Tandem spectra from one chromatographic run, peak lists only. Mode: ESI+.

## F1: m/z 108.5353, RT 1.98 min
msms <- data.frame(moz = c(99.7908, 98.6838, 98.5119, 87.0013, 86.7542, 80.0702),
  intensity = c(12.2, 26.6, 100.0, 86.3, 57.6, 4.3))

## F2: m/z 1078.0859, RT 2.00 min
msms <- data.frame(moz = c(1047.2809, 1029.3187, 981.5273, 950.8041, 937.6396, 935.2184, 876.5161, 453.1372, 434.6666, 207.0852, 160.0032, 159.8297, 158.0878, 157.1268, 157.0830, 154.0988),
  intensity = c(4.6, 6.6, 4.3, 5.8, 4.3, 4.1, 8.9, 4.4, 4.9, 7.6, 5.3, 6.4, 14.3, 10.9, 100.0, 12.3))

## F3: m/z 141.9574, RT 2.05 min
msms <- data.frame(moz = c(132.9907, 118.9587, 113.1022, 109.0211, 101.9432, 88.0254),
  intensity = c(57.5, 63.7, 58.8, 100.0, 71.3, 77.5))

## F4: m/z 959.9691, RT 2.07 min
msms <- data.frame(moz = c(959.9556, 856.4613, 823.9333, 799.8087, 719.6851, 715.3237, 713.1932, 659.0160, 643.2799, 635.1324, 604.0337, 601.9395, 556.9780, 536.8246, 525.0202, 386.1841),
  intensity = c(100.0, 13.7, 10.0, 7.6, 11.6, 12.0, 5.2, 12.0, 6.0, 19.3, 12.9, 14.9, 10.8, 15.3, 22.5, 14.5))

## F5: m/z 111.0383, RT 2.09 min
msms <- data.frame(moz = c(99.0315, 99.0099, 97.0247, 96.0106, 90.9439, 88.0233, 87.0043, 79.0161),
  intensity = c(43.0, 57.8, 96.3, 43.0, 47.4, 100.0, 14.1, 41.5))

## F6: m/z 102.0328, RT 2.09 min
msms <- data.frame(moz = c(100.0311, 97.0278, 91.0255, 88.0242, 79.0151),
  intensity = c(24.3, 40.1, 19.8, 100.0, 37.5))

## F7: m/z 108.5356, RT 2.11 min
msms <- data.frame(moz = c(107.0209, 97.0297, 96.0075, 87.0061),
  intensity = c(74.1, 87.6, 100.0, 90.1))

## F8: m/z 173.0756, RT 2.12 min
msms <- data.frame(moz = c(173.0767, 150.0146, 113.9367, 104.0819, 97.0630, 87.0414, 84.9618),
  intensity = c(100.0, 44.7, 14.0, 36.0, 57.0, 56.2, 38.6))

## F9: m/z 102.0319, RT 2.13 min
msms <- data.frame(moz = c(99.8781, 97.0234, 91.0293, 88.0206, 79.0147, 75.9822),
  intensity = c(4.3, 47.1, 30.4, 100.0, 25.0, 15.6))

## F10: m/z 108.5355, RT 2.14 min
msms <- data.frame(moz = c(99.5169, 98.5396, 98.5238, 98.5082, 97.5160, 96.0102, 89.5050, 87.0076, 86.0021),
  intensity = c(58.7, 12.3, 28.1, 100.0, 51.8, 66.7, 36.0, 61.4, 52.6))

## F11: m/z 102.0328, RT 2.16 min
msms <- data.frame(moz = c(97.0455, 97.0286, 79.0169),
  intensity = c(79.7, 100.0, 93.3))

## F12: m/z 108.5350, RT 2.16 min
msms <- data.frame(moz = c(98.5114, 97.5141, 89.5879, 89.5051, 89.1349, 87.0155, 87.0016),
  intensity = c(100.0, 32.9, 11.4, 81.9, 24.8, 8.1, 30.0))

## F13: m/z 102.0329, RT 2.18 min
msms <- data.frame(moz = c(99.5324, 97.0250, 90.5240, 88.5242, 88.0231, 79.0152),
  intensity = c(59.5, 48.8, 69.4, 21.5, 100.0, 46.3))

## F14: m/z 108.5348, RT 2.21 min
msms <- data.frame(moz = c(102.0657, 98.6779, 98.5109, 97.5145),
  intensity = c(9.2, 5.5, 100.0, 30.5))

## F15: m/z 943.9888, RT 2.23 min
msms <- data.frame(moz = c(943.9868, 940.8510, 928.9430, 894.0308, 822.1660, 811.0482, 761.0359, 746.4089, 745.4316, 717.2451, 701.7720, 643.4015, 581.0439, 574.2448, 541.8668, 531.1470, 477.9410, 407.2040, 390.9850, 388.9710, 351.9728, 282.1915),
  intensity = c(100.0, 9.5, 8.4, 15.6, 14.5, 13.4, 21.4, 8.8, 15.3, 25.6, 19.1, 19.8, 20.2, 10.7, 20.6, 13.4, 16.8, 11.8, 11.5, 12.6, 21.4, 15.3))

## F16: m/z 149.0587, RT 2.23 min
msms <- data.frame(moz = c(132.0038, 130.9672, 121.0254, 112.0098, 105.0354),
  intensity = c(77.3, 100.0, 65.3, 74.7, 44.0))

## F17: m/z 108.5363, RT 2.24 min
msms <- data.frame(moz = c(100.1347, 98.0115, 96.0109, 88.0049),
  intensity = c(58.7, 95.2, 87.3, 100.0))

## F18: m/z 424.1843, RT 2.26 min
msms <- data.frame(moz = c(422.1168, 409.8959, 378.1973, 355.8621, 344.7039, 344.2306, 343.9587, 341.1990, 341.1513, 340.1496, 338.0738, 331.2295, 331.1933, 328.1992, 327.2032, 309.1453, 297.0597, 296.8507, 271.9138, 176.1350, 133.0883, 118.0821),
  intensity = c(22.1, 34.3, 28.5, 25.6, 8.1, 45.3, 33.1, 16.3, 28.5, 19.2, 25.6, 26.2, 25.6, 23.8, 100.0, 18.0, 12.2, 19.8, 31.4, 26.7, 28.5, 13.4))

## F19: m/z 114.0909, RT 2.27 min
msms <- data.frame(moz = c(114.0922, 80.0381),
  intensity = c(100.0, 33.1))

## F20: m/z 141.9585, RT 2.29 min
msms <- data.frame(moz = c(138.9831, 117.9634, 113.9623, 102.0315, 101.0019, 91.0275, 82.0353, 80.0132),
  intensity = c(39.0, 26.8, 44.7, 100.0, 59.3, 29.3, 41.5, 46.3))

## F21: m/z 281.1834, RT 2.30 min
msms <- data.frame(moz = c(281.1844, 243.0584, 241.0109, 223.2198, 223.1693, 178.1142, 156.1390, 126.0514),
  intensity = c(100.0, 28.3, 31.6, 37.5, 34.9, 26.3, 26.3, 29.0))

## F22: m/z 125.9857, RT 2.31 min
msms <- data.frame(moz = c(108.9568),
  intensity = c(100.0))

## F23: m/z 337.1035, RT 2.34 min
msms <- data.frame(moz = c(337.1013, 330.1559, 329.8633, 319.2847, 314.1454, 300.0965, 292.9588, 289.0858, 279.0642, 278.0025, 275.8983, 275.1789, 275.1525, 263.1283, 246.9637, 191.0580, 170.1241, 143.9938, 97.1023),
  intensity = c(100.0, 17.6, 12.8, 14.3, 22.7, 17.2, 14.6, 15.0, 21.6, 5.1, 4.4, 22.0, 17.2, 16.1, 24.9, 12.5, 2.2, 19.8, 11.4))

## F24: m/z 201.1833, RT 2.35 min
msms <- data.frame(moz = c(189.1366, 182.9596, 177.9736, 167.1038, 156.1390, 148.9816, 133.9829, 131.1128, 123.9693),
  intensity = c(100.0, 83.3, 97.0, 90.9, 60.6, 86.4, 95.5, 45.5, 19.7))

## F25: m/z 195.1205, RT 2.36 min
msms <- data.frame(moz = c(195.1188, 186.9312, 177.1127, 176.9725, 148.1239, 137.0516, 135.0458, 125.9516, 89.0580),
  intensity = c(27.7, 31.4, 38.0, 34.3, 31.4, 20.4, 100.0, 35.0, 49.6))

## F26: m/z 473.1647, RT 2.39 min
msms <- data.frame(moz = c(467.1200, 459.2859, 450.2811, 442.9623, 428.0193, 415.2598, 411.2860, 398.8468, 395.2025, 394.2086, 393.2083, 390.2620, 377.1506, 362.3610, 291.0464, 229.0283),
  intensity = c(7.6, 5.7, 5.6, 10.4, 11.5, 8.6, 7.2, 5.4, 6.4, 29.0, 100.0, 4.5, 4.5, 8.1, 7.5, 6.1))

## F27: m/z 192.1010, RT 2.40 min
msms <- data.frame(moz = c(192.1028, 172.9728, 167.9801, 150.9635, 136.9679, 129.9794, 119.0824, 117.0905, 105.9604, 81.0713),
  intensity = c(100.0, 3.6, 11.3, 16.4, 13.7, 15.8, 13.1, 6.0, 14.3, 28.0))

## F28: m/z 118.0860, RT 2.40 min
msms <- data.frame(moz = c(118.0851, 86.0041),
  intensity = c(100.0, 21.9))

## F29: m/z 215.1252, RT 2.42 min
msms <- data.frame(moz = c(215.1242, 199.0905, 199.0541, 195.0578, 192.0128, 189.1148, 181.8052, 181.0956, 172.9519, 90.0608),
  intensity = c(100.0, 26.7, 21.8, 13.4, 20.6, 19.8, 4.6, 26.3, 14.9, 22.5))

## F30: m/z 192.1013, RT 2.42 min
msms <- data.frame(moz = c(192.1006, 183.0161, 180.1391, 179.9870, 176.9408, 172.9780, 168.9774, 167.9762, 155.0381, 139.9775, 139.8752, 135.0436, 133.9254, 129.0337, 119.0824, 98.9248, 97.9898),
  intensity = c(100.0, 25.8, 26.7, 28.9, 32.4, 21.3, 26.7, 27.6, 23.1, 24.0, 12.4, 19.6, 27.1, 4.9, 19.6, 21.3, 11.6))

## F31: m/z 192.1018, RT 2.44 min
msms <- data.frame(moz = c(192.1005, 175.1524, 173.9861, 169.9609, 167.9762, 160.9627, 149.0472, 147.9836, 130.9990, 128.0217, 122.1521, 105.9624),
  intensity = c(100.0, 30.9, 13.3, 11.2, 18.9, 19.3, 24.6, 20.7, 17.9, 16.5, 2.1, 17.5))

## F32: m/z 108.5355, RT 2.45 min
msms <- data.frame(moz = c(100.1665, 98.5826, 98.5107, 97.5115, 95.0116, 88.7394, 88.6794, 87.0007, 82.9997),
  intensity = c(34.7, 8.5, 100.0, 76.6, 34.1, 12.8, 7.8, 47.5, 50.3))

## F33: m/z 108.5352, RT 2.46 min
msms <- data.frame(moz = c(100.1109, 96.0094, 87.0211, 87.0025),
  intensity = c(36.1, 100.0, 18.1, 65.3))

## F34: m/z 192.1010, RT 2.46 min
msms <- data.frame(moz = c(192.1028, 172.9729, 168.9852, 167.9773, 152.9608, 151.9471, 149.9710, 145.0000, 108.9340, 107.9589),
  intensity = c(100.0, 16.2, 15.7, 26.0, 19.6, 24.3, 8.1, 20.0, 22.1, 17.0))

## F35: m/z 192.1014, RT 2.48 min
msms <- data.frame(moz = c(192.1023, 190.0483, 189.1340, 187.8430, 181.0930, 174.9500, 173.1010, 167.9803, 151.0955, 146.0697, 135.1014, 121.9699, 100.9860, 97.9879, 78.8827),
  intensity = c(100.0, 16.1, 7.9, 14.0, 16.1, 8.6, 14.0, 29.4, 11.2, 8.2, 4.2, 11.7, 11.4, 17.0, 5.1))

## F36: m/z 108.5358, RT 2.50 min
msms <- data.frame(moz = c(100.0254, 99.0139, 98.8676, 87.0011, 77.9971, 77.0100),
  intensity = c(53.0, 62.1, 37.9, 100.0, 81.8, 63.6))

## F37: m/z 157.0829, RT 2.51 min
msms <- data.frame(moz = c(157.0833, 147.0540, 133.0457, 133.0228, 131.9770, 112.0750),
  intensity = c(100.0, 9.5, 10.3, 6.4, 9.9, 10.3))

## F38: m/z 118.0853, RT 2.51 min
msms <- data.frame(moz = c(118.0857, 107.6554),
  intensity = c(100.0, 21.6))

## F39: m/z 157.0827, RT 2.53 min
msms <- data.frame(moz = c(157.0838, 124.0424),
  intensity = c(100.0, 13.6))

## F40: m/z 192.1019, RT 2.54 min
msms <- data.frame(moz = c(192.0996, 114.9129, 107.0868, 85.9579),
  intensity = c(100.0, 49.1, 16.4, 49.1))

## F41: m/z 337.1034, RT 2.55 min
msms <- data.frame(moz = c(337.1039, 335.1778, 329.1956, 321.2189, 319.1699, 312.9355, 309.1304, 309.0230, 298.0508, 296.2174, 291.8845, 290.0465, 247.0824, 241.2115, 239.2364, 211.1790, 210.0221, 208.8971, 114.9640, 97.1003, 90.9478),
  intensity = c(100.0, 22.9, 29.5, 25.9, 22.9, 33.1, 26.5, 22.9, 24.1, 26.5, 27.7, 24.7, 20.5, 24.7, 38.0, 7.8, 15.1, 18.1, 18.1, 31.3, 28.9))

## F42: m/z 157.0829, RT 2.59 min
msms <- data.frame(moz = c(157.0839, 138.1033, 133.9645, 133.0525, 126.0342, 125.0274, 111.9655),
  intensity = c(100.0, 19.2, 26.0, 30.6, 24.7, 17.9, 19.6))

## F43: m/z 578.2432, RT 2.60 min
msms <- data.frame(moz = c(561.2427, 561.2100, 537.3455, 501.2087, 497.3041, 497.2263, 492.9645, 484.8456, 482.3724, 482.2656, 481.3499, 481.2629, 453.1948, 426.0472, 400.6592, 362.9515, 319.0848, 316.7701, 257.9205, 233.0684, 189.0408, 168.9929),
  intensity = c(6.2, 5.7, 7.5, 6.8, 6.0, 14.6, 7.8, 5.5, 6.8, 39.7, 6.4, 100.0, 7.8, 7.4, 8.4, 6.8, 5.7, 7.0, 5.5, 5.9, 5.6, 6.8))

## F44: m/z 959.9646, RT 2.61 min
msms <- data.frame(moz = c(959.9571, 957.9879, 915.2993, 865.0648, 863.9308, 834.7371, 778.0323, 768.7938, 728.3029, 686.9572, 675.9913, 614.0524, 593.1196, 584.0906, 547.2201, 546.9551, 488.0289, 401.1568, 393.7848, 356.9470, 293.9738),
  intensity = c(100.0, 27.8, 29.6, 44.3, 13.0, 50.4, 28.7, 25.2, 27.0, 30.4, 22.6, 28.7, 29.6, 64.4, 24.4, 27.8, 10.4, 24.4, 52.2, 33.0, 5.2))

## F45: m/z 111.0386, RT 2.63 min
msms <- data.frame(moz = c(99.0126, 98.9643, 98.0153, 97.0298, 96.0063, 90.0042, 89.9401, 88.0219, 87.0006, 79.0151),
  intensity = c(100.0, 56.1, 67.3, 65.4, 57.0, 43.0, 47.7, 61.7, 55.1, 49.5))

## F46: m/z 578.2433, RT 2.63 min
msms <- data.frame(moz = c(540.4882, 530.9770, 524.5830, 508.2697, 498.2442, 497.2285, 483.2577, 482.2701, 481.9475, 481.2608, 480.8657, 478.3014, 455.1494, 368.9106, 338.1031, 329.1668, 324.0900, 254.8962, 251.0827, 247.9237, 195.0605, 191.0195),
  intensity = c(16.6, 15.6, 20.6, 18.6, 15.3, 8.6, 8.6, 42.8, 11.3, 100.0, 10.3, 11.6, 9.3, 13.0, 13.0, 15.0, 14.3, 18.9, 11.3, 13.3, 15.3, 19.6))

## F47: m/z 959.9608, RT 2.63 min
msms <- data.frame(moz = c(959.9506, 958.0203, 957.9588, 912.2400, 879.9741, 845.1884, 820.2966, 796.6633, 784.5947, 742.5732, 713.0339, 682.8052, 663.8169, 605.0309, 571.3181, 536.9674, 520.9648, 477.7755, 437.2068, 418.4732, 304.1046, 251.1583),
  intensity = c(100.0, 30.1, 22.4, 37.1, 18.2, 18.2, 20.3, 22.4, 18.2, 36.4, 18.9, 18.9, 23.1, 26.6, 30.8, 32.2, 37.8, 18.2, 47.6, 30.1, 44.1, 39.9))

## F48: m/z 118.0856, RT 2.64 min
msms <- data.frame(moz = c(118.0852, 112.9648),
  intensity = c(100.0, 22.7))

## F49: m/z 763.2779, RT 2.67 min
msms <- data.frame(moz = c(671.2371, 667.2929, 667.2531, 666.3019, 665.2341, 657.8733, 650.2672, 649.2796, 643.9962, 585.2986, 570.3133, 569.3145, 568.9969, 551.2920, 547.3129, 497.2197, 460.8932, 453.2047, 371.1554, 317.0141, 300.7890, 233.0671),
  intensity = c(24.4, 30.7, 22.3, 23.1, 27.3, 21.4, 17.7, 20.6, 19.3, 34.4, 100.0, 84.5, 24.0, 28.6, 17.7, 17.7, 16.8, 17.2, 30.2, 16.8, 25.6, 23.5))

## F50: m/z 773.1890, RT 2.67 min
msms <- data.frame(moz = c(773.1891, 767.4656, 674.2504, 673.2517, 672.2536, 671.3574, 655.3008, 654.2393, 653.2408, 641.6876, 569.2719, 551.2874, 535.2827, 534.2943, 533.3067, 446.2443, 445.2537, 409.0230, 384.9505, 375.1970, 301.0304, 271.9302),
  intensity = c(100.0, 14.9, 13.6, 29.8, 29.5, 21.0, 15.3, 25.4, 29.8, 18.6, 12.9, 14.2, 14.2, 20.7, 12.9, 15.3, 15.9, 16.9, 12.9, 20.3, 13.9, 15.3))

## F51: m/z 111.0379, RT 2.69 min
msms <- data.frame(moz = c(108.9381, 100.0074, 99.0132, 98.9900, 96.0102, 90.0061, 88.0225, 87.0136, 77.9952),
  intensity = c(13.9, 36.1, 97.9, 32.6, 100.0, 38.2, 75.7, 59.7, 43.8))

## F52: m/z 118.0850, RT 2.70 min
msms <- data.frame(moz = c(118.0849, 113.9601, 100.0273, 99.9477),
  intensity = c(100.0, 14.7, 13.5, 14.7))

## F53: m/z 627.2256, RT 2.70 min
msms <- data.frame(moz = c(627.2252, 592.6451, 584.3788, 547.3316, 527.2963, 526.2892, 525.2983, 523.2589, 508.2818, 507.2785, 501.2397, 477.5192, 460.1552, 459.2175, 448.1909, 430.2801, 389.1198, 344.1985, 306.0805, 301.2409, 281.0870, 265.1347),
  intensity = c(100.0, 16.1, 9.2, 10.2, 24.3, 22.0, 16.7, 9.5, 19.3, 50.8, 18.7, 16.1, 11.5, 10.8, 15.1, 18.0, 15.1, 10.8, 10.8, 12.8, 17.1, 12.5))

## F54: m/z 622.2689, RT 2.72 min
msms <- data.frame(moz = c(618.3114, 600.5263, 580.1194, 572.7260, 541.0156, 533.8582, 526.2921, 525.2896, 522.3381, 430.0000, 340.2196, 321.1301, 289.9520, 274.9384, 265.9415, 252.7205, 249.9093, 232.9320, 215.0536, 189.0437, 171.0356, 125.0319),
  intensity = c(11.6, 9.9, 9.9, 8.9, 10.6, 14.8, 44.1, 100.0, 8.7, 10.4, 10.0, 9.3, 10.0, 10.6, 8.9, 11.0, 9.7, 8.7, 10.4, 12.9, 8.9, 9.5))

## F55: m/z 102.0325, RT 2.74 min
msms <- data.frame(moz = c(100.0293, 97.0289, 89.0092, 88.0233, 84.9600, 84.0535, 79.0162),
  intensity = c(8.6, 50.5, 8.9, 100.0, 39.9, 20.3, 64.9))

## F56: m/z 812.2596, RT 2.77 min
msms <- data.frame(moz = c(771.2263, 751.1901, 735.2400, 731.2374, 717.2817, 716.2832, 715.2790, 712.1530, 710.2603, 695.3139, 654.4207, 646.8953, 635.3730, 630.9708, 615.3716, 615.3287, 614.3361, 613.3313, 596.3191, 595.3232, 490.9272, 376.9651),
  intensity = c(31.2, 19.2, 20.5, 28.6, 18.8, 27.8, 100.0, 22.6, 23.5, 18.8, 19.2, 20.1, 19.2, 20.5, 18.8, 34.2, 20.5, 35.9, 18.4, 21.4, 20.5, 17.9))

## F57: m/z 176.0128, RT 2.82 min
msms <- data.frame(moz = c(176.0128, 159.0138, 158.0776, 158.0033, 156.9672, 152.9988, 146.9574, 135.1012, 135.0088, 134.9880, 134.8610, 133.9253, 132.1436, 131.9746, 131.0672, 130.0110, 125.0037, 117.0818, 116.9743, 115.0151, 106.9920, 98.9860),
  intensity = c(65.0, 16.8, 6.1, 100.0, 11.3, 11.3, 15.3, 7.6, 15.8, 11.3, 15.8, 11.1, 13.4, 12.6, 11.3, 16.3, 27.6, 20.5, 25.5, 10.8, 57.4, 17.1))

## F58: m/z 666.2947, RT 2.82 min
msms <- data.frame(moz = c(662.7260, 649.2813, 638.8501, 623.4575, 619.2502, 605.3338, 571.3369, 570.3130, 569.3154, 523.5860, 522.5221, 513.0540, 492.4478, 486.9004, 456.1931, 413.2311, 398.0487, 385.3210, 352.9203, 313.1991, 304.9822, 90.9781),
  intensity = c(36.8, 29.0, 26.3, 40.1, 41.5, 27.6, 28.3, 75.6, 100.0, 29.0, 30.9, 25.0, 31.6, 25.7, 34.9, 26.3, 27.0, 29.6, 23.0, 26.3, 28.3, 44.1))

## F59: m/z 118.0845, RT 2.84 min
msms <- data.frame(moz = c(118.0854, 117.9806, 116.9679),
  intensity = c(100.0, 10.9, 11.2))

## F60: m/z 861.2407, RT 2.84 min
msms <- data.frame(moz = c(861.2461, 859.2643, 762.2959, 761.3114, 742.2949, 741.3129, 741.2770, 740.2781, 738.9265, 690.3271, 670.9866, 640.3707, 639.3461, 639.2425, 621.3380, 618.6323, 577.3164, 548.7184, 533.2976, 287.1455, 271.9991, 164.9189),
  intensity = c(100.0, 31.3, 50.7, 30.0, 36.0, 49.3, 34.0, 37.3, 34.7, 40.7, 49.3, 30.7, 32.0, 32.0, 48.7, 34.0, 34.0, 35.3, 52.7, 34.0, 30.0, 35.3))

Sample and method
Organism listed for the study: Homo sapiens
Acquired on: maXis
Preparation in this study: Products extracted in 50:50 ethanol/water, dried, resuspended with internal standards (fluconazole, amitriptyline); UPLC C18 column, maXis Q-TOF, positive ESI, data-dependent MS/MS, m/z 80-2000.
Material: personal beauty product
Method: UPLC-Q-TOF maXis positive mode
Study: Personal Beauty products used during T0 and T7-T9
